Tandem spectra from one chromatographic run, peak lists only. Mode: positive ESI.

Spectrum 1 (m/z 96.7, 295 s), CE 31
mass/charge, Relative intensity
55.2, 97
65.1, 4
67.1, 15
69.1, 84
79.2, 100
88.1, 9

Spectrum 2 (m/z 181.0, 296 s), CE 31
mass/charge, Relative intensity
132.1, 3
133.1, 60
134.1, 100
135.1, 21
149.1, 7
161.0, 3
162.1, 6
163.1, 8

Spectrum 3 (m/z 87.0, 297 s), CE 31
mass/charge, Relative intensity
55.1, 15
57.2, 2
69.1, 100

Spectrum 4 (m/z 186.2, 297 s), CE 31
mass/charge, Relative intensity
110.1, 69
111.1, 8
123.1, 14
126.1, 9
130.2, 6
135.1, 6
139.1, 18
140.2, 10
141.0, 9
143.2, 11
149.2, 10
151.1, 9
153.1, 32
154.0, 12
157.2, 11
167.1, 100
168.3, 41
169.1, 53

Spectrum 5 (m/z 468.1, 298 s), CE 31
mass/charge, Relative intensity
368.0, 37
369.3, 23
383.5, 20
391.9, 24
393.3, 85
395.1, 30
407.8, 27
423.4, 39
425.3, 23
435.2, 62
436.2, 42
440.1, 23
449.2, 100
450.3, 47
451.2, 52
457.9, 21
458.7, 36
460.7, 20

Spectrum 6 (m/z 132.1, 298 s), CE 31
mass/charge, Relative intensity
86.1, 100
89.1, 2

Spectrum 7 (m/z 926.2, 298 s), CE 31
mass/charge, Relative intensity
486.2, 29
609.7, 30
643.2, 27
698.6, 34
725.4, 88
740.4, 29
839.9, 38
864.4, 60
887.0, 42
887.7, 86
888.5, 40
894.8, 35
897.4, 55
899.0, 48
906.9, 33
907.6, 51
908.6, 40
916.2, 100

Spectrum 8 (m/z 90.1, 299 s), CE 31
mass/charge, Relative intensity
57.3, 4
58.3, 7
60.6, 10
61.8, 83
72.1, 100
73.1, 3
90.2, 3

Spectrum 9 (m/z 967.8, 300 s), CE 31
mass/charge, Relative intensity
824.3, 20
837.1, 14
876.8, 19
916.9, 33
920.5, 16
932.9, 15
934.4, 17
935.6, 37
936.5, 39
937.3, 100
940.9, 67
942.4, 25
948.6, 27
949.6, 18
951.0, 89
951.8, 24
954.8, 60
967.5, 14

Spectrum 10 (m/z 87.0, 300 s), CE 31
mass/charge, Relative intensity
55.1, 57
57.2, 6
59.1, 2
69.1, 100

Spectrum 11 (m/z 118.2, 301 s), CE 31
mass/charge, Relative intensity
72.1, 100

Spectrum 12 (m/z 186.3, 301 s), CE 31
mass/charge, Relative intensity
102.2, 17
110.1, 78
116.2, 24
123.2, 29
126.2, 21
130.2, 65
131.2, 18
139.1, 23
140.1, 23
143.1, 25
145.2, 31
149.2, 18
153.1, 50
154.1, 27
159.2, 17
167.1, 100
168.2, 66
169.0, 88

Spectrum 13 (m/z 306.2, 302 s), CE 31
mass/charge, Relative intensity
145.0, 11
216.6, 8
271.2, 9
288.3, 13
289.0, 100

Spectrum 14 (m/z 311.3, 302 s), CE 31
mass/charge, Relative intensity
167.1, 15
177.2, 12
237.2, 17
239.2, 12
247.1, 9
264.1, 8
265.1, 16
267.1, 8
275.3, 15
278.2, 26
279.1, 44
280.2, 10
281.2, 15
282.1, 9
292.2, 30
293.1, 100
294.0, 23
311.0, 35

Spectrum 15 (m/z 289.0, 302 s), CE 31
mass/charge, Relative intensity
100.1, 3
118.2, 12
144.1, 13
145.0, 22
216.5, 7
217.2, 3
226.0, 3
242.1, 8
243.0, 15
245.0, 3
246.1, 4
256.0, 6
257.1, 12
260.3, 3
261.1, 3
270.2, 100
271.2, 53
272.0, 3

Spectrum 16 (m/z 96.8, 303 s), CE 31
mass/charge, Relative intensity
52.1, 9
55.1, 100
67.0, 8
69.2, 98
79.1, 95

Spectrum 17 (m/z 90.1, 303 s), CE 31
mass/charge, Relative intensity
61.3, 30
62.1, 57
72.1, 100
73.2, 3
75.9, 2

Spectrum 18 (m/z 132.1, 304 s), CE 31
mass/charge, Relative intensity
86.1, 100

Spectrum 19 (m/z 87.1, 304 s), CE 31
mass/charge, Relative intensity
55.1, 86
57.1, 9
69.1, 100

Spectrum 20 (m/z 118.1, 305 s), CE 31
mass/charge, Relative intensity
72.1, 100

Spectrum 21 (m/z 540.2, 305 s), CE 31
mass/charge, Relative intensity
411.2, 15
441.2, 14
479.3, 15
493.2, 24
494.1, 20
503.1, 14
503.9, 16
505.0, 20
507.3, 73
508.3, 38
509.2, 26
511.2, 17
512.7, 14
520.6, 23
521.3, 42
522.2, 68
523.2, 100
528.0, 18

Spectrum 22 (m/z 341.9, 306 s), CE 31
mass/charge, Relative intensity
295.2, 2
309.1, 3
310.3, 3
323.2, 2
325.0, 100

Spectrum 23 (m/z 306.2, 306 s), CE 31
mass/charge, Relative intensity
145.1, 7
216.0, 2
216.8, 6
287.2, 2
288.9, 100

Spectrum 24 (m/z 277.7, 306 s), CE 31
mass/charge, Relative intensity
201.1, 40
203.1, 11
217.1, 17
219.1, 20
221.3, 14
231.1, 35
234.3, 18
235.2, 67
241.1, 28
245.0, 100
246.0, 29
247.1, 13
249.1, 26
250.1, 11
259.2, 94
260.1, 54
262.2, 14
262.9, 26

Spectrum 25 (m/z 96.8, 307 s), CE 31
mass/charge, Relative intensity
55.1, 81
57.3, 2
67.1, 6
69.1, 100
79.2, 64
97.1, 13

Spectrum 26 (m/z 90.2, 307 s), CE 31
mass/charge, Relative intensity
58.2, 5
60.2, 4
61.4, 32
62.1, 42
72.1, 100
73.2, 7
90.1, 8

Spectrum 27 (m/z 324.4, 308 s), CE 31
mass/charge, Relative intensity
100.2, 33
113.2, 13
207.2, 6
221.2, 12
235.2, 6
239.3, 5
244.3, 7
258.3, 5
261.3, 8
262.3, 9
263.3, 5
280.2, 10
286.3, 10
287.3, 19
288.3, 27
305.4, 39
306.3, 100
307.3, 17

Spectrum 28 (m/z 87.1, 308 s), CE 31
mass/charge, Relative intensity
55.1, 100
57.1, 8
69.1, 81

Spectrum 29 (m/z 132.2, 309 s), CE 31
mass/charge, Relative intensity
86.1, 100

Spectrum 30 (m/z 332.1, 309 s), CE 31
mass/charge, Relative intensity
297.1, 100
299.1, 2
313.2, 2
314.2, 2
315.1, 4

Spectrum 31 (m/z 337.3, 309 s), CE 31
mass/charge, Relative intensity
119.2, 11
197.1, 31
262.6, 20
263.3, 99
264.3, 12
277.3, 23
289.5, 12
291.0, 22
301.3, 11
305.1, 77
307.2, 16
309.1, 18
318.0, 18
319.2, 100
320.2, 24
321.3, 13
322.4, 18
337.3, 14

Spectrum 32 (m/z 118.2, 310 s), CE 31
mass/charge, Relative intensity
72.2, 100

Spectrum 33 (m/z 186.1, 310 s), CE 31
mass/charge, Relative intensity
110.1, 92
111.2, 10
123.1, 15
125.2, 7
126.1, 13
139.1, 17
140.2, 19
141.1, 9
143.2, 14
149.2, 8
151.2, 10
153.0, 47
154.1, 16
157.1, 14
158.1, 6
167.1, 100
168.3, 38
169.2, 53

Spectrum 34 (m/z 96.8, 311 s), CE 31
mass/charge, Relative intensity
55.1, 100
67.3, 10
68.2, 22
69.2, 46
78.1, 14
79.2, 19

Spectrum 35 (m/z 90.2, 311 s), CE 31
mass/charge, Relative intensity
58.1, 4
60.0, 3
61.1, 24
62.0, 97
72.1, 100
73.1, 6
90.2, 6

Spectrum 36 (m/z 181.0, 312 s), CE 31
mass/charge, Relative intensity
116.1, 12
132.3, 5
133.2, 65
134.1, 100
135.1, 21
149.0, 7
162.1, 5
163.1, 10

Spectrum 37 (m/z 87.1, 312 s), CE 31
mass/charge, Relative intensity
55.1, 100
57.2, 11
69.1, 73
87.1, 2

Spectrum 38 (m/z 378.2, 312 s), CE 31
mass/charge, Relative intensity
144.6, 9
145.2, 23
216.6, 19
288.4, 5
289.1, 34
360.4, 17
361.0, 100

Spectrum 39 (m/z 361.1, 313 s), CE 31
mass/charge, Relative intensity
243.4, 22
287.3, 19
299.8, 23
301.1, 23
305.5, 25
314.0, 25
317.5, 44
328.0, 28
329.2, 44
330.1, 17
333.3, 17
339.5, 23
342.2, 33
343.2, 59
344.4, 17
346.1, 34
352.2, 24
361.2, 100

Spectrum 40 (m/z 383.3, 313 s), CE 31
mass/charge, Relative intensity
161.1, 11
203.2, 9
253.3, 10
293.2, 17
311.3, 15
312.4, 8
314.9, 8
324.0, 19
325.9, 21
328.0, 16
336.3, 8
337.4, 26
351.2, 36
353.3, 9
355.1, 14
364.8, 95
365.7, 9
383.4, 100

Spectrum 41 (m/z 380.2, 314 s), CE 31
mass/charge, Relative intensity
144.5, 3
145.2, 11
146.1, 6
216.7, 7
217.7, 8
289.1, 11
290.0, 19
361.2, 14
362.0, 100
363.1, 7

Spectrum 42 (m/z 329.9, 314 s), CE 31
mass/charge, Relative intensity
200.2, 14
242.9, 12
245.1, 13
257.3, 12
273.1, 19
283.3, 33
285.1, 13
286.2, 16
287.1, 40
297.2, 24
298.6, 33
301.0, 58
311.2, 100
313.2, 12
315.3, 49
320.7, 20
322.1, 18
330.2, 31

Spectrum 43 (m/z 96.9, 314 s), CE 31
mass/charge, Relative intensity
55.0, 100
69.2, 55
79.2, 69
97.2, 19

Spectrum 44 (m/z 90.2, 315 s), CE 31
mass/charge, Relative intensity
57.3, 2
58.2, 2
60.2, 3
61.4, 32
62.1, 85
72.1, 100
73.0, 4
89.8, 4

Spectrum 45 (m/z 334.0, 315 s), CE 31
mass/charge, Relative intensity
249.1, 18
260.8, 18
273.3, 29
287.1, 49
288.2, 59
289.0, 18
290.1, 24
291.1, 16
299.1, 52
301.0, 74
302.0, 46
303.0, 35
305.0, 48
306.1, 20
315.3, 100
316.4, 52
317.3, 34
334.3, 20

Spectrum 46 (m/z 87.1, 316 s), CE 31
mass/charge, Relative intensity
55.1, 100
57.1, 11
69.2, 82
87.2, 2

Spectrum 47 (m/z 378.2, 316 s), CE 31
mass/charge, Relative intensity
144.4, 5
145.1, 22
215.9, 4
216.8, 14
288.4, 8
289.0, 27
360.9, 100

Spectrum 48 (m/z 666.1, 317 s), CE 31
mass/charge, Relative intensity
358.4, 3
407.3, 2
485.2, 4
486.3, 2
532.3, 7
533.3, 4
603.6, 100
604.6, 50
605.6, 16
632.8, 7
633.8, 3
634.6, 3
646.8, 10
647.7, 54
648.7, 25
649.7, 6
665.8, 3

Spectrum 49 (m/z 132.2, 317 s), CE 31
mass/charge, Relative intensity
86.2, 100
89.1, 2

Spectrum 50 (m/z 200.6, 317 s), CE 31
mass/charge, Relative intensity
88.1, 13
102.1, 13
111.2, 11
129.1, 15
143.2, 62
154.1, 100
155.1, 12
157.1, 17
158.1, 12
159.1, 11
164.2, 14
168.1, 24
169.0, 56
172.0, 8
173.1, 14
182.1, 47
183.1, 65
200.2, 8

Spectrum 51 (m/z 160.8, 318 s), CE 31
mass/charge, Relative intensity
100.2, 3
114.2, 7
115.2, 6
117.2, 21
118.1, 4
119.2, 3
128.1, 28
129.0, 100
130.1, 2
132.0, 4
133.2, 6
142.1, 12
143.0, 23
144.2, 4

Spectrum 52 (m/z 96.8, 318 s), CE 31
mass/charge, Relative intensity
55.1, 73
69.1, 100
79.2, 40

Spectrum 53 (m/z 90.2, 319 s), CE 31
mass/charge, Relative intensity
58.2, 2
61.4, 43
62.2, 33
72.1, 100
73.4, 2

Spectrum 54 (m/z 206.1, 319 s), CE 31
mass/charge, Relative intensity
174.0, 4
191.2, 100

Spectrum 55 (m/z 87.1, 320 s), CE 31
mass/charge, Relative intensity
55.1, 100
57.1, 11
69.1, 52

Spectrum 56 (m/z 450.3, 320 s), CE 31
mass/charge, Relative intensity
144.4, 3
145.1, 17
216.2, 4
216.8, 11
288.9, 39
361.0, 7
432.9, 100

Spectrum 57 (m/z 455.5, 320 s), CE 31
mass/charge, Relative intensity
134.2, 7
217.7, 11
291.3, 8
298.4, 11
318.3, 7
344.7, 9
364.3, 10
365.8, 12
380.6, 7
383.2, 27
384.3, 20
410.2, 9
411.3, 13
422.9, 9
437.0, 100
438.1, 26
445.8, 17
455.4, 28

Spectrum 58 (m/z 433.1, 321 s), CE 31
mass/charge, Relative intensity
145.0, 48
289.2, 61
300.5, 20
353.0, 19
359.8, 26
361.1, 19
372.9, 100
386.0, 78
389.2, 22
400.0, 36
401.2, 92
402.1, 25
403.5, 30
406.1, 26
414.0, 19
415.2, 73
416.0, 19
418.5, 24

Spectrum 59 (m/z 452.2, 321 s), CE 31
mass/charge, Relative intensity
144.9, 11
146.0, 6
216.8, 8
217.7, 7
288.9, 17
290.0, 26
361.3, 3
362.0, 6
433.4, 30
434.0, 100
435.1, 2

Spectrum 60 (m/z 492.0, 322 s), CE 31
mass/charge, Relative intensity
171.0, 11
184.2, 12
243.1, 36
259.2, 14
336.9, 8
347.2, 12
357.3, 9
381.2, 100
421.4, 13
426.9, 9
433.2, 17
445.0, 15
459.0, 41
463.3, 8
473.2, 45
474.4, 74
475.4, 8
483.1, 17

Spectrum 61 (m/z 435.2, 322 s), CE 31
mass/charge, Relative intensity
289.1, 62
300.5, 44
356.4, 40
362.1, 72
387.2, 62
389.0, 54
390.1, 42
391.2, 58
398.9, 79
402.2, 62
403.2, 68
404.1, 52
405.1, 100
409.0, 64
417.2, 81
420.8, 82
425.2, 64
435.5, 69

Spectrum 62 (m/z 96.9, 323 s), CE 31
mass/charge, Relative intensity
55.1, 32
67.2, 100
68.3, 16
69.3, 18
79.6, 10

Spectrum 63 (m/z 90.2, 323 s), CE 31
mass/charge, Relative intensity
55.6, 3
60.8, 11
61.9, 93
72.1, 100
73.1, 3
90.0, 8

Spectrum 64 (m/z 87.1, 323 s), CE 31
mass/charge, Relative intensity
55.2, 100
57.1, 10
69.1, 62

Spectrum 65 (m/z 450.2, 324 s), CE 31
mass/charge, Relative intensity
144.9, 19
216.7, 12
288.4, 6
289.1, 34
360.2, 2
361.0, 7
432.9, 100

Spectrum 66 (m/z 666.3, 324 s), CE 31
mass/charge, Relative intensity
485.2, 9
552.4, 16
553.3, 33
581.4, 19
592.4, 8
597.2, 7
604.8, 18
605.7, 15
608.5, 37
609.3, 100
610.1, 17
629.2, 18
633.3, 11
634.5, 12
635.5, 13
647.2, 53
648.4, 12
649.5, 10

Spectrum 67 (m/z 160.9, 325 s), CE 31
mass/charge, Relative intensity
101.1, 2
105.1, 2
114.1, 5
115.1, 7
117.0, 18
118.2, 4
128.1, 24
129.0, 100
132.1, 3
133.2, 5
142.1, 11
143.1, 16
144.1, 5

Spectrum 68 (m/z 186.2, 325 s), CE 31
mass/charge, Relative intensity
110.1, 100
111.1, 12
123.2, 21
126.1, 14
139.1, 18
140.2, 16
141.2, 8
142.2, 7
143.1, 11
149.2, 7
151.1, 12
153.1, 46
154.1, 23
155.1, 10
157.3, 14
167.1, 60
168.2, 51
169.0, 88

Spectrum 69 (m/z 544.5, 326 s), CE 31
mass/charge, Relative intensity
184.1, 26
526.3, 100
527.3, 7

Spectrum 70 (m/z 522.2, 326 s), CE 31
mass/charge, Relative intensity
216.0, 3
216.8, 12
288.4, 9
289.1, 40
360.1, 3
361.0, 12
391.3, 2
432.2, 3
433.0, 9
503.4, 2
505.0, 100

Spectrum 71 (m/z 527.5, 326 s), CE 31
mass/charge, Relative intensity
227.4, 10
254.2, 28
326.9, 27
365.0, 11
445.4, 17
455.7, 17
465.5, 47
471.4, 13
473.3, 15
481.1, 51
482.3, 13
483.3, 20
494.4, 14
502.4, 11
507.8, 29
509.0, 100
509.9, 26
527.5, 59

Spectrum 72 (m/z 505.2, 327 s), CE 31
mass/charge, Relative intensity
221.1, 37
273.1, 62
362.6, 30
371.0, 38
393.7, 40
444.2, 49
447.1, 46
448.3, 31
449.1, 38
458.2, 31
459.6, 49
462.5, 45
472.6, 49
473.4, 89
486.3, 41
487.5, 100
498.3, 30
505.4, 75

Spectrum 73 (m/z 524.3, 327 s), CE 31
mass/charge, Relative intensity
216.7, 6
217.7, 4
289.0, 20
290.0, 19
360.9, 6
361.9, 7
433.0, 2
433.9, 8
506.0, 100
507.1, 8

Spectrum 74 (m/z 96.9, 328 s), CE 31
mass/charge, Relative intensity
55.1, 100
67.2, 23
68.4, 25
69.2, 72
79.2, 41

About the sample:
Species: Rattus norvegicus
Instrument: Thermo Q Exactive Orbitrap
Study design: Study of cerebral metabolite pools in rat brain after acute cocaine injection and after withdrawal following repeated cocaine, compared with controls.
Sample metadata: material: brain tissue; method: positive mode, reversed phase C18-PFP; chromatography: Reversed phase; ACE Excel 2 C18-PFP (100 x 2.1mm, 2um)
Project: Cocaine administration and withdrawal
